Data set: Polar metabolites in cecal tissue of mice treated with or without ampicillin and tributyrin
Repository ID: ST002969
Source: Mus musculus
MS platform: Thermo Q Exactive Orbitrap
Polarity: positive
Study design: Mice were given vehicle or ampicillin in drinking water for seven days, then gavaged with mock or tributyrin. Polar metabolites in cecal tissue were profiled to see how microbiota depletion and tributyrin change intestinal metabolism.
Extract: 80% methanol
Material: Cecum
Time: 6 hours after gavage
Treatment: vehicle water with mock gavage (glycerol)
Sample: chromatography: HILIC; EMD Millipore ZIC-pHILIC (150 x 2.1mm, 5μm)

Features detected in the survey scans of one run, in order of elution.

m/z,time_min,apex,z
216.063,14.21,9.7e4,-
85.028,14.21,9.5e4,-
238.135,14.24,2.4e5,-
268.093,14.24,1.6e5,-
301.103,14.24,1.4e5,-
704.841,14.25,7.7e4,2
198.124,14.27,5.4e5,-
102.128,14.27,4.4e5,-
133.080,14.27,2.1e5,-
161.128,14.27,1.8e5,-
147.135,14.27,1.2e5,-
148.097,14.31,2.5e5,-
232.093,14.31,1.7e5,-
101.034,14.31,1.2e5,-
259.129,14.31,8.4e4,-
302.134,14.31,6.9e4,-
89.060,14.31,6.8e4,-
664.786,14.31,8.1e4,1
119.058,14.34,9.3e4,-
773.077,14.34,4.6e5,1
220.118,14.37,8.8e4,-
187.133,14.37,6.4e4,-
523.049,14.38,2.4e5,1
610.313,14.38,1.5e5,2
539.023,14.38,9.4e4,1
795.060,14.38,7.2e4,1
266.123,14.40,5.5e5,1
218.102,14.40,1.5e5,-
217.118,14.40,1.4e5,-
201.054,14.40,1.0e5,-
163.978,14.40,1.0e5,-
277.139,14.40,8.5e4,-
144.066,14.40,8.1e4,-
156.102,14.40,7.9e4,-
398.033,14.40,7.3e4,-
329.148,14.40,6.5e4,-
146.165,14.40,6.5e4,-
198.076,14.43,5.3e5,1
148.004,14.43,3.3e5,-
169.058,14.43,1.7e5,-
79.043,14.43,1.3e5,-
276.119,14.43,1.1e5,-
437.261,14.43,1.1e5,-
288.107,14.43,9.5e4,-
185.032,14.43,8.7e4,-
70.065,14.43,7.4e4,-
236.113,14.43,7.4e4,-
153.102,14.43,6.9e4,-
256.081,14.43,6.8e4,-
172.072,14.43,6.7e4,-
116.107,14.43,6.7e4,-
139.050,14.43,6.7e4,-
541.299,14.44,9.9e4,1
155.043,14.47,5.4e5,-
168.029,14.47,5.0e5,-
112.087,14.47,3.5e5,-
102.091,14.47,2.9e5,-
271.153,14.47,1.9e5,2
222.097,14.47,1.8e5,-
117.066,14.47,1.8e5,-
175.071,14.47,1.7e5,-
103.086,14.47,1.6e5,-
136.590,14.47,1.4e5,-
171.017,14.47,1.3e5,-
95.060,14.47,1.3e5,-
231.097,14.47,1.3e5,-
89.079,14.47,1.1e5,-
60.081,14.47,1.1e5,-
363.187,14.47,1.0e5,-
273.148,14.47,9.5e4,-
89.071,14.47,9.4e4,-
169.986,14.47,8.2e4,-
134.058,14.47,8.1e4,-
158.081,14.47,8.0e4,-
98.060,14.47,7.8e4,-
129.138,14.47,7.0e4,-
247.092,14.47,6.7e4,-
64.016,14.47,6.4e4,-
86.060,14.50,7.3e5,1
114.091,14.50,4.5e5,-
144.982,14.50,3.6e5,-
276.167,14.50,3.3e5,-
244.166,14.50,2.4e5,-
250.051,14.50,2.3e5,-
272.172,14.50,2.3e5,-
175.108,14.50,1.8e5,-
234.077,14.50,1.6e5,-
146.980,14.50,1.5e5,-
245.113,14.50,1.4e5,-
329.193,14.50,1.1e5,-
175.144,14.50,1.0e5,-
74.023,14.50,9.9e4,-
247.129,14.50,9.6e4,-
155.107,14.50,9.5e4,-
205.118,14.50,9.0e4,-
167.013,14.50,8.7e4,-
126.055,14.50,8.3e4,-
365.105,14.50,8.2e4,-
233.113,14.53,4.2e5,-
116.082,14.53,2.7e5,-
240.098,14.53,2.6e5,-
116.034,14.53,2.2e5,-
210.076,14.53,1.6e5,-
226.082,14.53,1.3e5,-
128.070,14.53,1.3e5,-
288.119,14.53,1.2e5,-
111.055,14.53,8.6e4,-
163.071,14.53,8.2e4,-
381.079,14.53,7.3e4,-
338.342,14.53,7.2e4,-
202.064,14.53,7.1e4,-
106.086,14.56,2.8e5,-
189.098,14.56,2.5e5,-
204.134,14.56,2.1e5,-
192.087,14.56,1.5e5,-
252.108,14.56,1.5e5,-
122.081,14.56,1.3e5,-
115.063,14.56,1.2e5,-
253.122,14.56,1.1e5,-
160.097,14.56,1.0e5,-
158.118,14.56,9.2e4,-
277.199,14.56,7.7e4,-
330.118,14.56,6.8e4,-
686.099,14.57,2.0e5,1
702.072,14.57,7.5e4,1
227.114,14.59,7.2e5,1
255.134,14.59,6.0e5,-
330.095,14.59,4.1e5,1
238.045,14.59,3.1e5,-
150.076,14.59,2.8e5,-
254.019,14.59,1.8e5,-
200.068,14.59,1.7e5,-
186.076,14.59,1.1e5,-
214.099,14.59,9.7e4,-
262.068,14.59,8.9e4,-
214.083,14.59,8.5e4,-
256.094,14.59,8.5e4,-
248.160,14.59,8.2e4,-
127.086,14.59,8.1e4,-
248.113,14.59,7.3e4,-
320.091,14.59,7.0e4,-
261.108,14.59,6.4e4,-
457.169,14.60,1.2e5,1
461.189,14.60,7.4e4,1
110.057,14.63,4.8e5,-
70.065,14.63,3.3e5,-
178.071,14.63,2.5e5,-
198.089,14.63,2.5e5,-
79.021,14.63,2.5e5,-
431.119,14.63,1.6e5,-
427.151,14.63,1.4e5,-
58.065,14.63,1.3e5,-
241.155,14.63,1.2e5,-
235.634,14.63,1.0e5,-
323.145,14.63,9.8e4,-
232.118,14.63,9.1e4,-
420.162,14.63,8.7e4,-
352.161,14.63,7.4e4,-
262.129,14.63,6.7e4,-
768.090,14.63,1.4e5,1
585.109,14.63,8.3e4,-
73.005,14.66,3.8e5,-
256.137,14.66,6.7e4,-
690.112,14.66,5.6e5,1
689.116,14.66,1.5e5,-
668.109,14.66,1.3e5,2
692.129,14.66,8.9e4,1
242.059,14.69,6.3e5,1
241.063,14.69,1.6e5,-
291.155,14.69,1.3e5,-
345.560,14.69,1.1e5,-
391.159,14.69,9.1e4,-
98.984,14.69,7.2e4,-
254.102,14.69,6.5e4,-
244.093,14.69,6.4e4,-
444.083,14.69,2.5e5,2
524.058,14.69,2.3e5,1
778.182,14.69,1.3e5,1
60.044,14.72,6.9e5,-
164.092,14.72,4.0e5,-
320.037,14.72,2.6e5,-
158.092,14.72,1.9e5,-
426.047,14.72,1.8e5,-
351.662,14.72,1.5e5,-
206.102,14.72,1.4e5,-
173.021,14.72,1.1e5,-
324.192,14.72,1.1e5,-
371.229,14.72,1.0e5,-
144.618,14.72,9.5e4,-
260.053,14.72,8.6e4,-
563.126,14.72,5.3e5,1
510.087,14.72,3.2e5,2
571.112,14.72,2.9e5,1
439.105,14.72,1.7e5,1
509.588,14.72,8.0e4,-
570.116,14.72,7.3e4,-
637.136,14.72,6.6e4,-
104.107,14.75,7.1e5,-
374.066,14.75,4.9e5,1
133.097,14.75,4.3e5,-
270.097,14.75,3.9e5,-
115.086,14.75,3.8e5,-
194.058,14.75,3.4e5,-
294.118,14.75,2.4e5,-
114.055,14.75,2.4e5,-
333.564,14.75,2.2e5,-
276.108,14.75,2.2e5,-
286.059,14.75,2.1e5,-
218.150,14.75,1.9e5,-
295.114,14.75,1.8e5,-
373.070,14.75,1.7e5,-
56.050,14.75,1.7e5,-
191.164,14.75,1.7e5,-
137.065,14.75,1.6e5,-
239.102,14.75,1.6e5,-
140.034,14.75,1.5e5,-
200.103,14.75,1.2e5,-
99.055,14.75,1.1e5,-
214.059,14.75,1.1e5,-
287.037,14.75,8.8e4,-
188.128,14.75,8.7e4,-
260.124,14.75,8.4e4,-
158.104,14.75,7.7e4,-
161.092,14.75,7.6e4,-
117.102,14.75,6.8e4,-
60.133,14.75,6.7e4,-
280.139,14.75,6.5e4,-
89.060,14.75,6.4e4,-
452.044,14.75,3.1e5,1
116.070,14.78,7.4e5,1
97.028,14.78,2.6e5,-
160.073,14.78,2.1e5,-
97.027,14.78,1.1e5,-
146.081,14.78,9.7e4,-
380.155,14.78,9.4e4,-
214.071,14.78,8.2e4,-
352.063,14.78,7.6e4,-
191.077,14.78,7.5e4,-
184.060,14.78,7.2e4,-
300.108,14.78,6.8e4,-
768.122,14.78,5.5e5,1
473.120,14.78,3.1e5,1
541.148,14.78,1.9e5,1
606.790,14.78,1.2e5,-
523.166,14.78,8.1e4,-
703.119,14.78,8.0e4,1
451.048,14.78,7.2e4,-
164.074,14.81,2.7e5,-
370.052,14.81,1.5e5,-
170.117,14.81,1.3e5,-
351.198,14.81,8.1e4,-
399.144,14.84,5.1e5,1
130.097,14.84,3.5e5,-
275.160,14.84,1.4e5,-
245.150,14.84,1.1e5,-
161.080,14.84,1.1e5,-
244.191,14.84,1.1e5,-
269.115,14.84,1.1e5,-
278.123,14.84,8.8e4,-
387.190,14.84,6.7e4,-
102.066,14.84,6.4e4,-
717.115,14.85,1.8e5,1
532.088,14.85,1.6e5,1
198.085,14.87,1.2e5,-
177.039,14.87,1.0e5,-
144.065,14.87,9.7e4,-
166.086,14.87,8.0e4,-
122.027,14.87,7.4e4,-
523.147,14.88,8.5e4,1
112.087,14.90,2.1e5,-
251.102,14.90,1.8e5,-
295.092,14.90,9.7e4,-
318.177,14.90,9.0e4,-
220.082,14.90,7.8e4,-
233.113,14.90,6.6e4,-
655.154,14.91,3.9e5,1
88.039,14.93,7.5e5,-
204.087,14.93,2.5e5,-
379.195,14.93,1.3e5,-
323.697,14.93,1.1e5,-
100.021,14.93,9.2e4,-
156.149,14.93,9.1e4,-
226.180,14.93,8.4e4,-
234.097,14.93,7.2e4,-
100.050,14.93,6.9e4,-
173.092,14.93,6.4e4,-
677.138,14.94,1.0e5,1
206.048,14.97,4.3e5,-
219.097,14.97,4.0e5,-
76.021,14.97,3.2e5,-
233.059,14.97,2.3e5,-
76.020,14.97,1.3e5,-
192.050,14.97,1.1e5,-
175.083,14.97,1.1e5,-
272.161,14.97,9.1e4,-
330.118,14.97,8.8e4,-
234.077,14.97,8.7e4,-
92.070,14.97,7.9e4,-
98.071,14.97,7.3e4,-
519.179,14.97,7.6e5,1
448.122,14.97,1.6e5,1
757.383,14.97,1.0e5,1
346.047,15.00,6.8e5,1
276.119,15.00,5.5e5,-
162.022,15.00,1.7e5,-
124.087,15.00,1.2e5,-
202.071,15.00,7.4e4,-
297.144,15.00,7.3e4,-
277.199,15.00,7.1e4,-
637.159,15.00,2.1e5,1
748.298,15.00,8.4e4,1
311.090,15.03,3.0e5,-
337.079,15.03,1.4e5,-
245.059,15.03,8.5e4,-
207.159,15.03,7.3e4,-
653.130,15.04,6.7e4,1
59.073,15.06,3.1e5,-
56.050,15.06,2.0e5,-
425.044,15.06,1.7e5,-
151.096,15.06,1.2e5,-
228.196,15.06,1.0e5,-
798.241,15.07,1.1e5,1
60.081,15.09,3.0e5,-
187.081,15.09,2.3e5,-
226.071,15.09,1.7e5,-
71.073,15.09,1.5e5,-
118.122,15.09,1.2e5,-
326.108,15.09,1.2e5,-
84.055,15.09,1.1e5,-
124.039,15.09,1.0e5,-
281.103,15.09,9.9e4,-
96.044,15.09,8.5e4,-
127.086,15.09,6.7e4,-
482.199,15.10,7.0e4,1
124.999,15.13,6.4e5,-
98.984,15.13,4.2e5,-
184.154,15.13,2.4e5,-
357.122,15.13,8.7e4,-
101.107,15.13,7.1e4,-
529.114,15.13,2.4e5,1
696.205,15.13,7.3e4,-
86.096,15.16,7.7e5,-
183.990,15.16,1.8e5,-
288.075,15.16,1.3e5,-
158.154,15.16,1.0e5,-
538.531,15.16,1.6e5,2
550.206,15.16,1.0e5,1
613.195,15.16,8.4e4,1
395.161,15.19,4.6e5,-
427.106,15.19,2.5e5,-
538.782,15.20,1.7e5,2
717.705,15.20,1.5e5,3
150.112,15.22,1.5e5,-
80.973,15.22,1.1e5,-
58.064,15.25,3.8e5,-
175.071,15.25,3.5e5,-
300.192,15.25,2.4e5,-
156.042,15.25,2.2e5,-
115.069,15.28,3.6e5,-
249.108,15.28,3.5e5,-
85.028,15.28,3.3e5,-
303.177,15.28,1.6e5,-
148.001,15.28,1.5e5,-
144.048,15.28,1.0e5,-
70.065,15.28,1.0e5,-
131.034,15.32,5.3e5,-
282.099,15.32,4.6e5,-
56.050,15.32,4.5e5,-
184.155,15.32,1.5e5,-
302.244,15.32,1.3e5,-
310.095,15.32,1.2e5,-
136.064,15.32,6.4e4,-
172.060,15.35,6.5e5,-
139.098,15.35,1.8e5,-
233.149,15.38,6.7e5,-
151.068,15.38,1.2e5,-
262.151,15.41,4.2e5,-
275.171,15.41,2.6e5,-
132.054,15.41,2.0e5,-
247.165,15.41,1.9e5,-
170.042,15.41,1.0e5,-
386.719,15.41,8.3e4,-
88.112,15.44,5.1e5,-
289.162,15.44,2.6e5,-
165.088,15.44,2.2e5,-
212.053,15.44,1.3e5,-
228.027,15.44,1.2e5,-
76.039,15.44,1.1e5,-
359.148,15.44,7.4e4,-
234.145,15.47,2.1e5,-
194.118,15.47,1.9e5,-
282.118,15.47,1.2e5,-
186.053,15.47,1.1e5,-
154.053,15.47,9.8e4,-
226.071,15.51,4.2e5,-
252.639,15.51,1.8e5,-
172.116,15.51,1.4e5,-
180.086,15.51,1.4e5,-
64.016,15.51,1.2e5,-
156.102,15.51,1.1e5,-
